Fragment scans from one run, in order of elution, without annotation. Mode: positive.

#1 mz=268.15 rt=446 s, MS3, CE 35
> 212.035: 100
> 252.110: 8

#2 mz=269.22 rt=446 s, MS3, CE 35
> 120.107: 2
> 120.974: 2
> 121.781: 4
> 183.285: 5
> 212.122: 46
> 213.147: 100
> 252.219: 1
> 253.022: 4

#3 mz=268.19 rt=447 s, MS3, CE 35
> 212.102: 100
> 213.124: 4
> 252.145: 4

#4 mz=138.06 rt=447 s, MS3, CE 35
> 109.766: 100

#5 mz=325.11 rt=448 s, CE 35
> 134.930: 1
> 185.222: 2
> 212.061: 1
> 213.139: 3
> 217.123: 1
> 258.792: 2
> 267.018: 1
> 268.126: 70
> 269.229: 100
> 270.949: 2
> 288.681: 10
> 307.020: 3

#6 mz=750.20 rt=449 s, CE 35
> 543.605: 21
> 732.155: 100

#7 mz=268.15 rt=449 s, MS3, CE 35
> 212.063: 100
> 252.161: 4

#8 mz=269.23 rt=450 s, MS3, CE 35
> 122.165: 6
> 166.156: 4
> 212.130: 63
> 213.058: 100
> 253.063: 19

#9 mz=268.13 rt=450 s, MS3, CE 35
> 120.535: 9
> 212.089: 100
> 213.049: 3
> 252.332: 12

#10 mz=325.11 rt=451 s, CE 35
> 163.074: 1
> 185.223: 2
> 212.074: 4
> 213.023: 4
> 240.268: 1
> 247.034: 5
> 268.168: 31
> 269.181: 100
> 271.101: 2
> 288.895: 20
> 308.359: 3

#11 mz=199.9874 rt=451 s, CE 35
> 100.098: 1
> 158.973: 100
> 181.977: 3

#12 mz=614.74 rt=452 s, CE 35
> 469.815: 100
> 493.966: 54

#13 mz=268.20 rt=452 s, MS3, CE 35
> 155.954: 1
> 212.089: 100
> 252.172: 5

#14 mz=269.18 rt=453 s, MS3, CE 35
> 108.993: 1
> 212.102: 32
> 213.119: 100
> 253.170: 9

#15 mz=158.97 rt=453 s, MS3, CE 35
> 96.871: 100
> 114.949: 24
> 117.959: 3
> 128.803: 2

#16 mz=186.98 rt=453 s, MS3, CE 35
> 114.883: 53
> 124.873: 59
> 142.868: 72
> 145.895: 100
> 163.871: 16

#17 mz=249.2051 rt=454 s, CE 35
> 100.946: 2
> 114.886: 35
> 116.879: 1
> 132.989: 6
> 147.051: 3
> 159.161: 3
> 173.032: 100
> 175.099: 24
> 179.012: 3
> 190.028: 2
> 190.936: 10
> 193.126: 12
> 203.131: 23
> 230.926: 12

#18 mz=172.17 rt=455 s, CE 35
> 90.071: 3
> 112.894: 6
> 125.981: 2
> 130.962: 100
> 144.008: 2
> 154.045: 13
> 154.908: 2

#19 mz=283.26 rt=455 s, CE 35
> 95.017: 5
> 100.981: 5
> 125.048: 2
> 135.028: 5
> 137.171: 6
> 153.069: 6
> 165.113: 7
> 177.116: 3
> 199.193: 7
> 235.161: 3
> 237.001: 4
> 241.198: 5
> 241.960: 17
> 247.233: 50
> 254.861: 6
> 263.085: 4
> 265.175: 100
> 265.906: 2

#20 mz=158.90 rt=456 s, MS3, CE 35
> 96.891: 100
> 114.901: 23
> 117.861: 8
> 128.795: 5

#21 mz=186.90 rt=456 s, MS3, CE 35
> 96.770: 8
> 114.846: 21
> 124.894: 47
> 141.958: 12
> 142.691: 14
> 145.827: 100
> 163.503: 7

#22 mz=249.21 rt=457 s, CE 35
> 96.950: 2
> 114.871: 36
> 116.914: 15
> 135.051: 1
> 142.971: 2
> 158.906: 2
> 172.908: 100
> 175.036: 3
> 192.990: 4
> 204.081: 2
> 213.208: 2
> 221.086: 3
> 231.092: 7

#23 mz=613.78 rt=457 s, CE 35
> 468.566: 100

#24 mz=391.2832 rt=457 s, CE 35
> 149.004: 100
> 149.857: 30
> 166.991: 44
> 167.815: 9
> 197.963: 35
> 278.995: 78
> 280.069: 96
> 302.825: 23
> 351.288: 44

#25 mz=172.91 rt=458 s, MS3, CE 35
> 116.987: 100

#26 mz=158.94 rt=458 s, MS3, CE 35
> 96.796: 100
> 112.951: 3
> 114.907: 26
> 117.882: 4

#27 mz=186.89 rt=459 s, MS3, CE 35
> 114.866: 54
> 124.896: 33
> 143.086: 23
> 145.912: 100
> 169.221: 12

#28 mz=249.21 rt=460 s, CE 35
> 100.987: 5
> 114.901: 41
> 116.846: 9
> 159.096: 2
> 173.076: 100
> 174.930: 16
> 179.206: 1
> 192.960: 3
> 202.979: 6
> 205.088: 3
> 206.911: 1
> 208.069: 2
> 208.867: 7
> 213.106: 2
> 220.921: 1
> 230.977: 21
> 231.884: 1
> 240.094: 2

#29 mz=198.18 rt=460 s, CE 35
> 69.018: 28
> 80.908: 32
> 93.016: 28
> 94.861: 16
> 96.911: 40
> 99.113: 7
> 106.916: 24
> 111.013: 34
> 113.993: 17
> 121.008: 40
> 122.871: 19
> 123.904: 7
> 125.071: 10
> 128.072: 15
> 141.978: 14
> 155.920: 18
> 156.918: 100
> 180.109: 49

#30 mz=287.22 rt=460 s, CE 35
> 175.003: 70
> 246.013: 66
> 259.000: 19
> 265.011: 8
> 269.226: 100

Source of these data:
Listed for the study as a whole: food metagenome, blank sample
Mass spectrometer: LTQ-FT (Thermo Fisher Scientific)
This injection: organism: food metagenome; food: Liquid milk
Dataset: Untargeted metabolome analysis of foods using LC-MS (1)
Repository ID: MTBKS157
